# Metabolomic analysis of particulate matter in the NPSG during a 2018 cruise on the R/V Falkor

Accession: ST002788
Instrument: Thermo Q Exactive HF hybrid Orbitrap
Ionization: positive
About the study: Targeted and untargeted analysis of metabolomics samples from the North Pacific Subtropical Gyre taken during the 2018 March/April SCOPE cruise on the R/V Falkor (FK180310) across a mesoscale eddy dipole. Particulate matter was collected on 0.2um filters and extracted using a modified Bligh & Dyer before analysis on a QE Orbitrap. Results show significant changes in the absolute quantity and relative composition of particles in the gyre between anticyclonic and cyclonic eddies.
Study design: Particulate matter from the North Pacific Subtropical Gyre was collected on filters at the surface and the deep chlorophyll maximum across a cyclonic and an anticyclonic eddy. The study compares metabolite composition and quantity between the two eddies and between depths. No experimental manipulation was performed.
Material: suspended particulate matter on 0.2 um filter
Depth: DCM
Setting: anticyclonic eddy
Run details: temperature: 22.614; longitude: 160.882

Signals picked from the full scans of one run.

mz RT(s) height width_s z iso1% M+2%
711.892 789 5.9e5 22 - - -
262.034 789 3.9e5 53 - - -
114.559 789 3.4e5 57 - - -
244.024 790 8.0e6 60 - - -
366.909 790 1.5e6 32 - - -
221.008 790 1.4e6 59 - - -
596.897 790 8.1e5 28 1 7 -
812.905 790 6.0e5 23 1 19 -
696.914 790 5.5e5 27 - - -
203.998 790 4.7e5 62 - - -
420.901 790 4.6e5 49 1 29 38
265.003 792 1.6e6 64 - - -
278.961 792 8.1e5 46 - - -
277.965 792 5.6e5 46 - - -
223.977 792 4.0e5 70 - - -
252.977 792 3.4e5 39 - - -
111.039 792 2.6e5 38 - - -
202.997 793 4.1e6 61 - - -
94.546 793 3.3e5 14 - - -
114.092 801 5.3e5 681 - - -
245.025 802 1.1e6 60 - - -
94.546 804 3.2e5 34 - - -
218.975 812 1.0e6 61 - - -
212.095 817 1.2e6 176 - - -
204.995 817 6.2e5 60 - - -
227.128 817 4.0e5 234 1 15 -
123.081 826 1.5e6 492 - - -
169.086 826 7.0e5 540 1 11 -
118.065 826 4.3e5 625 - - -
183.102 826 4.3e5 445 - - -
109.065 826 3.4e5 546 - - -
109.102 826 3.4e5 611 - - -
121.101 826 3.1e5 492 - - -
284.004 826 2.8e5 60 - - -
153.091 826 2.8e5 515 - - -
61.040 827 5.9e5 426 - - -
139.075 830 3.7e5 544 - - -
312.041 831 5.0e5 168 - - -
224.979 831 3.0e5 71 - - -
74.097 833 3.9e6 656 1 5 -
296.046 833 1.6e6 297 - - -
102.128 833 3.7e5 63 - - -
87.092 842 4.5e5 395 - - -
113.108 842 3.8e5 618 - - -
182.032 851 5.9e5 349 - - -
149.023 873 4.0e5 658 1 8 -
123.041 896 2.0e7 381 1 13 -
139.018 896 5.2e6 380 - - -
118.087 896 2.1e6 639 1 5 -
88.076 896 3.7e5 428 - - -
104.071 896 3.3e5 394 - - -
132.102 896 2.9e5 638 - - -
225.021 969 3.6e5 349 - - -
181.031 978 1.6e6 355 - - -
125.038 1010 2.8e6 380 - - -
175.119 1010 3.8e5 37 - - -
155.982 1018 4.2e5 353 - - -
124.044 1019 8.4e5 380 - - -
199.042 1033 4.6e5 353 - - -
197.009 1037 1.0e6 353 - - -
183.029 1044 4.5e5 352 - - -
313.000 1062 2.8e5 352 - - -
82.014 1066 8.7e5 382 - - -
72.081 1066 4.0e5 568 - - -
166.046 1071 7.0e5 390 - - -
214.090 1071 5.4e5 578 - - -
97.992 1084 2.8e6 381 - - -
239.021 1095 2.8e5 247 - - -
151.035 1107 6.9e5 367 - - -
182.078 1108 3.0e5 375 - - -
142.052 1110 5.3e5 381 - - -
143.049 1132 6.1e5 381 1 6 -
141.051 1133 4.1e6 381 - - -
100.025 1152 9.7e5 358 - - -
116.002 1152 2.6e5 365 - - -
137.984 1194 8.0e5 25 - - -
163.033 1194 6.9e5 29 - - -
124.004 1194 4.1e5 28 - - -
96.958 1196 4.8e5 28 - - -
122.007 1196 2.9e6 29 1 13 -
284.927 1197 3.1e5 23 - - -
162.929 1198 9.0e5 40 - - -
120.972 1201 3.2e6 40 - - -
122.970 1201 4.9e5 30 - - -
136.950 1201 4.6e5 37 - - -
202.922 1203 1.9e6 51 - - -
160.965 1203 2.6e5 40 - - -
186.944 1204 6.5e6 48 1 13 15
203.956 1204 7.0e5 28 - - -
161.999 1204 5.2e5 35 - - -
252.916 1205 1.1e6 46 - - -
121.973 1206 3.9e5 31 - - -
268.893 1213 1.4e6 58 - - -
128.576 1213 3.2e5 13 - - -
129.333 1213 2.9e5 10 - - -
214.939 1213 2.8e5 56 - - -
292.908 1214 4.7e6 61 1 15 14
226.937 1214 4.0e6 58 1 15 2
358.880 1214 3.2e6 67 1 16 14
398.873 1214 1.8e6 66 1 18 -
530.815 1214 8.3e5 41 1 31 -
308.886 1214 8.1e5 62 - - -
332.901 1214 6.8e5 66 - - -
414.850 1214 3.9e5 65 - - -
372.894 1214 3.1e5 50 - - -
254.932 1214 2.8e5 78 - - -
424.851 1215 5.0e5 20 1 32 -
465.846 1217 3.8e5 61 - - -
440.829 1218 2.9e5 31 - - -
62.061 1219 2.1e6 8 - - -
398.841 1220 2.6e5 35 - - -
374.858 1221 7.2e5 65 - - -
400.870 1221 3.1e5 45 - - -
118.087 1222 1.4e6 49 - - -
332.869 1222 3.4e5 24 - - -
253.105 1222 2.6e5 44 - - -
62.061 1223 2.2e6 7 - - -
292.876 1223 7.5e5 48 - - -
272.970 1223 5.2e5 45 - - -
226.905 1223 2.8e5 45 - - -
464.845 1223 2.0e6 66 - - -
228.934 1224 5.7e5 52 - - -
334.865 1224 3.0e5 31 - - -
504.837 1225 3.6e5 70 - - -
526.834 1226 2.7e5 12 - - -
60.045 1232 2.3e6 76 - - -
676.774 1232 4.1e5 43 1 21 -
124.087 1232 2.9e5 50 - - -
570.810 1235 7.8e5 66 1 25 -
546.796 1238 3.5e5 35 - - -
480.821 1239 3.0e5 55 - - -
62.061 1239 2.7e6 23 - - -
746.799 1244 2.6e5 10 - - -
83.061 1246 1.3e6 73 - - -
794.804 1248 3.3e5 30 - - -
268.902 1248 3.2e5 40 - - -
184.920 1248 1.4e6 48 - - -
480.857 1248 7.1e5 40 - - -
713.826 1248 3.4e5 49 - - -
252.890 1248 3.1e5 50 - - -
704.807 1248 2.8e5 48 - - -
250.892 1249 3.6e6 49 - - -
290.884 1249 3.1e6 55 1 4 -
542.858 1249 9.4e5 42 - - -
396.875 1249 7.3e5 36 - - -
418.857 1249 7.2e5 40 - - -
228.910 1249 3.4e5 28 - - -
146.926 1250 6.8e5 38 - - -
568.785 1250 5.3e5 46 - - -
144.928 1252 8.2e6 55 - - -
564.840 1252 7.2e5 54 - - -
502.839 1252 6.8e5 37 - - -
670.804 1252 4.8e5 46 - - -
652.763 1252 2.7e5 34 - - -
334.874 1253 1.2e6 44 - - -
462.820 1253 1.0e6 53 - - -
312.892 1253 7.0e5 36 - - -
777.798 1253 4.8e5 15 - - -
436.841 1255 2.6e5 12 - - -
356.856 1256 1.8e6 56 - - -
74.097 1256 1.5e6 12 - - -
766.808 1256 4.7e5 36 - - -
671.835 1256 2.6e5 15 - - -
224.912 1256 2.6e5 30 - - -
396.849 1257 1.4e6 47 - - -
78.956 1257 1.1e6 53 - - -
732.804 1257 5.6e5 45 - - -
586.821 1257 4.9e5 41 - - -
816.786 1257 4.9e5 32 - - -
524.821 1257 3.6e5 27 - - -
819.790 1260 4.9e5 34 - - -
754.785 1260 3.7e5 12 - - -
62.061 1261 1.9e6 6 - - -
710.822 1261 5.6e5 28 - - -
626.840 1261 4.6e5 27 - - -
797.808 1261 2.7e5 49 - - -
648.822 1262 6.8e5 27 - - -
502.814 1262 5.5e5 48 - - -
808.800 1262 4.7e5 13 - - -
440.839 1263 5.1e5 43 - - -
682.826 1263 4.7e5 11 - - -
630.784 1263 2.7e5 16 - - -
612.870 1265 5.2e5 33 - - -
692.785 1265 3.0e5 42 - - -
608.802 1265 3.0e5 22 - - -
359.922 1265 2.6e5 56 - - -
854.296 1266 5.5e5 13 - - -
62.061 1267 1.4e6 13 - - -
693.816 1268 3.3e5 27 - - -
320.904 1270 6.0e5 85 - - -
788.789 1270 2.9e5 16 - - -
130.958 1271 2.6e6 69 - - -
487.843 1272 5.0e5 37 - - -
408.869 1272 4.3e5 61 - - -
802.818 1272 3.2e5 61 - - -
227.300 1272 2.7e5 11 - - -
298.923 1274 4.8e5 70 - - -
793.766 1275 3.5e5 23 - - -
622.358 1275 2.7e5 25 - - -
487.868 1276 7.9e5 63 - - -
488.869 1276 4.5e5 43 - - -
640.834 1276 2.8e5 16 - - -
526.884 1277 1.4e7 72 - - -
464.883 1277 1.3e7 74 - - -
632.848 1277 1.1e7 62 - - -
252.928 1277 6.8e6 74 - - -
314.903 1277 4.1e6 72 - - -
530.831 1277 3.8e6 44 - - -
658.775 1277 3.1e6 48 - - -
442.901 1277 2.9e6 74 - - -
235.921 1277 2.6e6 74 - - -
862.813 1277 2.0e6 56 - - -
791.794 1277 9.3e5 32 - - -
382.905 1277 4.6e5 44 - - -
593.832 1277 4.1e5 24 - - -
781.304 1277 3.8e5 21 - - -
651.825 1277 3.3e5 16 - - -
830.781 1277 2.8e5 19 - - -
105.043 1278 3.2e6 15 - - -
358.893 1278 2.7e6 71 - - -
169.980 1278 1.6e6 74 - - -
381.904 1278 7.4e5 67 - - -
645.811 1278 6.1e5 23 - - -
759.823 1278 5.6e5 25 - - -
656.802 1278 5.5e5 27 - - -
696.853 1278 4.8e5 25 - - -
509.850 1278 4.5e5 32 - - -
755.817 1278 3.0e5 18 - - -
102.975 1278 2.8e5 35 - - -
664.350 1278 3.3e5 19 - - -
697.322 1279 3.3e5 26 - - -
94.046 1280 2.0e6 14 - - -
843.305 1280 8.2e5 31 2 64 -
770.314 1280 7.2e5 24 - - -
236.933 1280 4.6e5 31 - - -
886.765 1280 4.2e5 10 - - -
815.747 1280 3.4e5 15 - - -
572.807 1280 3.1e5 16 - - -
699.797 1280 2.7e5 29 - - -
839.799 1280 2.5e5 29 - - -
296.918 1281 2.0e7 79 1 4 -
654.830 1281 6.8e6 48 1 10 4
358.919 1281 4.6e6 79 - - -
592.829 1281 4.3e6 60 - - -
676.812 1281 4.0e6 45 1 12 -
130.958 1281 2.5e6 4 - - -
811.803 1281 2.4e6 31 - - -
420.867 1281 2.4e6 64 - - -
831.813 1281 1.4e6 40 1 22 -
864.783 1281 1.0e6 32 - - -
675.341 1281 6.8e5 19 - - -
687.803 1281 5.6e5 35 - - -
466.887 1281 5.2e5 48 - - -
561.829 1281 5.0e5 12 - - -
633.350 1281 4.7e5 19 - - -
426.869 1281 4.4e5 43 - - -
823.797 1281 4.2e5 20 - - -
644.340 1281 3.8e5 11 - - -
865.286 1281 3.3e5 23 - - -
517.865 1281 3.3e5 20 - - -
700.766 1281 2.6e5 16 - - -
659.779 1281 2.6e5 29 - - -
234.918 1282 1.0e8 79 - - -
274.910 1282 8.0e7 74 - - -
168.946 1282 5.1e7 80 - - -
340.882 1282 4.2e7 71 1 4 -
318.900 1282 2.7e7 74 - - -
380.875 1282 2.4e7 69 - - -
446.846 1282 1.7e7 63 1 6 -
402.882 1282 1.6e7 71 1 5 -
486.865 1282 1.2e7 63 - - -
716.830 1282 1.1e7 58 1 10 -
800.812 1282 8.5e6 48 1 12 -
778.831 1282 4.8e6 58 - - -
738.812 1282 4.7e6 48 - - -
884.795 1282 3.5e6 48 1 15 -
614.812 1282 3.3e6 48 - - -
727.821 1282 3.0e6 32 - - -
842.804 1282 2.9e6 32 1 18 -
592.803 1282 2.8e6 48 - - -
769.812 1282 2.6e6 30 1 18 -
685.830 1282 2.3e6 32 - - -
789.822 1282 1.8e6 32 1 16 -
720.776 1282 1.7e6 43 1 13 -
354.895 1282 1.7e6 61 - - -
236.922 1282 1.5e6 79 - - -
633.851 1282 1.1e6 55 - - -
665.820 1282 1.1e6 30 - - -
826.740 1282 1.0e6 43 - - -
833.785 1282 9.8e5 23 - - -
742.758 1282 9.1e5 43 - - -
759.323 1282 7.8e5 28 - - -
718.802 1282 7.1e5 24 - - -
466.842 1282 6.2e5 24 - - -
729.794 1282 5.9e5 17 - - -
398.885 1282 5.8e5 46 - - -
553.814 1282 5.5e5 36 1 52 -
790.323 1282 4.9e5 24 2 57 -
594.803 1282 4.5e5 22 - - -
678.776 1282 3.8e5 24 - - -
102.034 1282 3.6e5 51 - - -
739.313 1282 3.6e5 22 - - -
711.757 1282 3.4e5 17 - - -
750.304 1282 3.2e5 21 - - -
105.988 1282 3.0e5 11 - - -
837.729 1282 2.8e5 26 - - -
637.796 1282 2.6e5 13 - - -
698.795 1283 2.8e6 45 - - -
465.887 1283 9.0e5 69 - - -
128.576 1283 5.5e5 33 - - -
170.950 1283 5.2e5 61 - - -
866.759 1283 4.2e5 18 - - -
129.333 1283 3.7e5 17 - - -
874.305 1283 3.4e5 14 - - -
863.816 1283 3.0e5 24 - - -
105.043 1284 3.4e6 11 - - -
64.016 1285 2.7e7 33 1 2 -
106.972 1285 1.1e6 25 - - -
209.973 1285 6.3e5 74 - - -
832.314 1285 4.3e5 12 - - -
735.807 1285 4.1e5 49 - - -
708.314 1285 3.4e5 13 2 48 -
877.748 1285 2.8e5 16 - - -
274.936 1286 3.9e6 81 - - -
674.839 1286 2.8e6 41 - - -
853.794 1286 2.0e6 32 - - -
590.857 1286 1.3e6 24 - - -
104.009 1286 9.2e5 63 - - -
302.905 1286 7.9e5 74 - - -
667.794 1286 5.1e5 25 - - -
885.296 1286 5.0e5 19 - - -
706.841 1286 3.5e5 11 - - -
870.703 1286 2.6e5 33 - - -
275.914 1286 2.1e6 74 - - -
663.848 1286 1.7e6 36 1 13 -
621.857 1286 1.2e6 32 - - -
762.766 1286 3.1e5 11 - - -
380.900 1287 1.5e7 74 - - -
548.866 1287 1.2e7 63 1 8 -
570.847 1287 8.8e6 59 - - -
610.866 1287 7.2e6 62 - - -
694.848 1287 7.1e6 62 1 10 -
747.831 1287 2.0e6 37 1 15 -
760.794 1287 1.7e6 37 - - -
782.776 1287 1.5e6 43 - - -
804.759 1287 1.3e6 43 - - -
764.739 1287 1.2e6 43 - - -
873.804 1287 1.2e6 31 - - -
381.878 1287 1.1e6 58 - - -
698.766 1287 7.5e5 37 - - -
382.879 1287 6.2e5 57 - - -
771.784 1287 5.7e5 23 - - -
850.790 1287 4.9e5 45 - - -
855.767 1287 4.7e5 20 - - -
751.775 1287 3.9e5 23 - - -
488.842 1287 3.4e5 23 - - -
519.838 1287 3.4e5 13 - - -
602.348 1287 2.9e5 7 2 67 -
655.331 1287 2.8e5 7 - - -
591.358 1287 2.6e5 17 - - -
342.886 1288 8.8e5 62 - - -
801.314 1288 8.1e5 20 - - -
728.322 1288 6.1e5 16 - - -
603.819 1288 5.7e5 18 - - -
404.887 1288 4.8e5 62 - - -
813.775 1288 4.7e5 25 - - -
706.341 1288 4.5e5 23 - - -
686.331 1288 4.4e5 22 - - -
824.766 1288 4.2e5 20 - - -
812.804 1288 4.1e5 12 - - -
130.134 1288 3.1e5 24 - - -
62.982 1289 5.3e7 76 - - -
844.775 1289 9.1e5 37 - - -
169.949 1289 7.0e5 75 - - -
823.295 1289 3.5e5 7 - - -
171.099 1289 3.2e5 29 - - -
128.954 1290 4.1e8 81 1 1 1
208.939 1290 7.3e6 78 - - -
601.847 1290 1.8e6 27 1 11 -
780.802 1290 1.4e6 34 1 17 -
276.914 1290 1.3e6 74 - - -
717.332 1290 7.5e5 17 - - -
611.869 1290 6.8e5 70 - - -
550.838 1290 6.5e5 11 - - -
539.847 1290 6.1e5 23 - - -
157.084 1290 5.4e5 34 - - -
583.811 1290 4.1e5 24 - - -
342.898 1290 4.0e5 49 - - -
499.829 1290 3.9e5 32 - - -
835.757 1290 3.8e5 8 - - -
615.815 1290 3.7e5 4 - - -
854.796 1290 3.4e5 15 - - -
675.841 1290 3.3e5 31 - - -
213.939 1290 2.6e5 22 - - -
98.072 1292 2.0e7 5 - - -
73.077 1292 1.1e6 7 - - -
